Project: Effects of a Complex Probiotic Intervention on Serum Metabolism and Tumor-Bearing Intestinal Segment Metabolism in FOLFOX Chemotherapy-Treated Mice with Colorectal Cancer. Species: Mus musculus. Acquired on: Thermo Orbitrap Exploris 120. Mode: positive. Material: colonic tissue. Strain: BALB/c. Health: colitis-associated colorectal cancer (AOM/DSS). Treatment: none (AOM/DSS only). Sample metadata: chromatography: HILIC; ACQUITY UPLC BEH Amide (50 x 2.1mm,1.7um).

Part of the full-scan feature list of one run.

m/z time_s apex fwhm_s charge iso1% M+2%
74.096 5 1.6e7 9 - - -
408.368 14 2.8e6 4 1 24 -
488.325 14 2.4e6 3 - - -
416.267 14 2.1e6 2 - - -
533.383 14 1.9e6 3 - - -
736.543 15 4.5e6 2 1 52 -
460.294 15 3.4e6 3 1 23 -
504.320 15 2.7e6 3 1 27 -
684.203 15 2.1e6 2 - - -
708.511 16 1.4e7 3 1 49 -
429.372 16 1.2e7 3 1 46 10
680.480 16 1.1e7 3 1 48 -
536.165 16 7.9e6 3 3 135 -
446.399 16 7.8e6 2 - - -
663.453 16 7.0e6 3 - - -
554.176 16 6.5e6 2 1 50 -
812.655 16 4.5e6 3 1 60 -
610.184 16 3.7e6 2 1 58 -
496.420 16 2.3e6 3 1 30 -
620.404 16 2.1e6 2 - - -
371.101 16 2.1e6 2 - - -
468.389 16 2.1e6 5 - - -
576.377 16 1.9e6 3 - - -
538.519 16 2.7e7 2 1 37 -
408.293 16 1.3e7 2 1 27 -
520.508 16 8.3e6 2 1 36 -
340.230 16 4.2e6 2 - - -
564.535 16 3.3e6 2 - - -
646.613 16 2.6e6 2 - - -
530.347 17 2.5e7 3 1 34 9
502.316 17 1.3e7 3 - - -
352.321 17 1.1e7 2 1 25 -
884.543 17 8.2e6 2 1 54 -
485.289 17 6.1e6 3 - - -
453.167 17 5.8e6 2 - - -
354.336 17 5.6e6 4 1 24 -
458.347 17 5.2e6 2 1 26 -
886.556 17 4.5e6 2 - - -
397.379 17 4.1e6 2 - - -
298.274 17 3.9e6 3 - - -
280.263 17 3.7e6 3 - - -
336.326 17 3.5e6 2 - - -
437.193 17 3.1e6 2 - - -
414.321 17 3.0e6 2 - - -
756.554 17 3.0e6 2 1 49 -
754.538 17 2.9e6 2 - - -
399.394 17 2.8e6 2 - - -
888.573 17 2.5e6 2 - - -
326.305 17 2.0e6 3 - - -
460.269 18 4.6e7 3 1 29 5
415.211 18 2.4e7 3 1 25 -
432.238 18 1.6e7 2 1 27 -
838.558 18 7.8e6 2 1 49 -
272.258 18 7.2e6 2 1 18 -
502.373 18 5.5e6 2 1 29 -
836.543 18 4.3e6 2 1 57 -
840.573 18 4.1e6 2 1 46 -
488.301 18 3.1e6 2 - - -
279.216 18 3.1e6 2 - - -
385.274 18 2.6e6 3 - - -
340.269 18 2.4e6 3 - - -
146.117 18 3.7e7 2 - - -
245.186 18 9.1e6 2 - - -
790.559 18 8.1e6 2 - - -
180.102 18 6.5e6 2 - - -
792.574 18 6.1e6 2 - - -
339.289 18 4.7e6 3 - - -
86.096 18 3.9e6 3 - - -
294.242 18 3.1e6 3 1 17 58
337.273 18 3.0e6 3 - - -
219.076 18 2.0e6 7 1 13 -
189.066 19 1.1e8 2 1 11 -
74.096 19 1.8e7 7 - - -
228.196 19 1.5e7 3 1 15 -
251.185 19 1.2e7 3 1 13 -
132.102 19 9.2e6 3 1 6 -
309.227 19 7.8e6 3 - - -
161.071 19 5.5e6 2 - - -
370.278 19 5.1e6 2 - - -
159.055 19 4.3e6 3 1 9 -
231.170 19 3.9e6 2 - - -
273.167 19 3.5e6 2 - - -
251.139 19 3.5e6 2 - - -
517.367 19 3.3e6 4 - - -
326.253 19 2.9e6 3 1 15 -
435.394 19 2.9e6 2 1 32 -
384.295 19 2.7e6 3 - - -
312.238 19 2.1e6 3 - - -
263.142 19 2.1e6 2 - - -
203.081 20 1.7e7 2 1 12 -
302.207 20 7.5e6 3 1 15 -
169.076 20 6.8e6 3 1 13 -
237.169 20 6.6e6 3 1 12 -
196.097 20 4.1e6 3 - - -
295.211 20 3.7e6 3 - - -
259.151 20 3.4e6 3 - - -
174.079 20 3.2e6 3 - - -
766.560 20 3.0e6 2 - - -
172.133 20 2.7e6 4 - - -
171.091 20 2.4e6 2 - - -
203.139 20 1.6e7 5 1 10 1
221.094 20 1.1e7 3 - - -
217.154 20 4.9e6 4 - - -
247.165 20 3.3e6 5 - - -
83.060 20 2.4e6 28 - - -
281.196 20 2.4e6 5 1 14 -
191.081 21 3.1e7 4 1 10 -
189.123 22 8.4e6 4 1 9 -
223.154 22 3.7e6 4 1 11 -
245.136 22 2.1e6 4 1 11 -
267.134 22 1.9e6 5 1 12 -
173.071 23 1.5e7 4 1 10 -
104.070 23 8.9e6 3 - - -
325.248 23 2.4e6 5 - - -
74.096 24 1.6e7 5 - - -
253.118 24 1.3e7 3 1 13 -
233.149 24 1.1e7 3 1 11 -
175.086 24 3.3e6 3 1 11 -
267.180 24 2.4e6 3 - - -
243.170 24 2.0e6 3 - - -
370.277 24 5.9e6 2 1 21 4
134.081 24 5.4e6 3 - - -
330.337 24 4.0e6 3 1 22 -
209.138 24 3.3e6 3 - - -
766.559 25 8.6e6 3 1 44 12
90.055 25 7.6e6 3 - - -
409.271 25 6.3e6 3 1 20 -
344.262 25 5.3e6 3 1 20 -
577.519 25 2.4e6 3 1 45 -
771.515 25 2.2e6 3 1 48 -
274.273 26 5.0e8 3 1 17 2
318.300 26 7.4e6 3 1 18 -
219.134 26 3.1e6 4 1 9 -
205.118 26 2.1e6 3 1 8 -
123.055 28 1.7e8 3 - - -
74.096 28 1.9e7 3 - - -
195.122 28 9.8e6 3 1 9 1
217.104 28 5.6e6 3 - - -
175.107 28 5.2e6 3 1 9 -
437.302 28 5.0e6 3 1 23 -
240.180 28 4.6e6 3 1 12 -
191.102 28 8.6e6 5 1 7 -
411.287 28 4.0e6 4 1 22 -
151.096 28 2.0e6 3 - - -
161.092 29 1.1e7 4 1 7 -
120.065 29 6.3e6 3 - - -
363.082 29 4.5e6 4 1 17 -
239.149 29 3.0e6 3 1 10 -
130.086 29 2.2e6 3 - - -
300.202 30 2.0e6 3 1 13 -
300.289 30 4.3e6 3 1 19 -
282.279 30 2.5e6 3 1 19 -
227.175 31 7.0e6 3 1 13 -
274.176 31 2.6e6 3 1 12 -
74.096 32 1.6e7 3 - - -
344.228 32 2.8e6 3 1 16 -
187.107 32 3.5e6 4 1 8 -
388.254 32 3.0e6 3 1 17 -
147.076 33 1.0e7 2 1 5 4
86.060 33 4.5e6 3 - - -
111.055 33 3.2e6 9 1 6 -
90.055 33 2.0e6 3 - - -
74.096 34 1.9e7 5 - - -
177.087 34 8.6e6 3 - - -
102.128 34 6.0e6 11 - - -
244.263 34 4.0e6 3 1 16 -
432.280 34 2.5e6 3 - - -
426.321 34 2.0e6 2 - - -
816.589 34 1.4e7 3 1 54 -
886.631 34 1.0e7 2 1 58 -
882.599 34 3.9e6 2 - - -
814.572 34 3.6e6 2 - - -
214.253 34 1.9e6 2 - - -
766.573 35 9.2e7 3 1 48 -
792.589 35 5.1e7 3 1 47 -
790.573 35 4.1e7 3 1 49 -
818.604 35 3.3e7 3 1 54 -
858.599 35 1.5e7 3 1 55 -
860.613 35 1.1e7 3 1 49 -
854.568 35 1.1e7 2 1 54 -
822.636 35 1.0e7 3 1 52 25
862.630 35 8.1e6 3 1 52 -
864.645 35 7.9e6 3 1 53 -
856.583 35 7.8e6 3 1 52 -
476.306 35 2.5e6 3 - - -
88.066 35 2.1e6 2 - - -
810.598 36 3.3e8 3 1 49 18
834.598 36 8.4e7 3 1 50 -
794.604 36 8.1e7 3 1 50 24
836.613 36 4.1e7 3 1 45 -
832.583 36 3.7e7 3 1 54 -
838.629 36 1.9e7 3 1 45 16
774.542 36 1.8e7 3 1 47 -
830.568 36 1.6e7 3 1 50 -
90.067 36 1.4e7 3 - - -
776.557 36 9.1e6 3 1 39 -
89.843 36 6.4e6 3 - - -
778.573 36 4.3e6 3 1 47 -
848.555 36 4.2e6 3 1 51 20
764.558 36 4.2e6 3 1 41 -
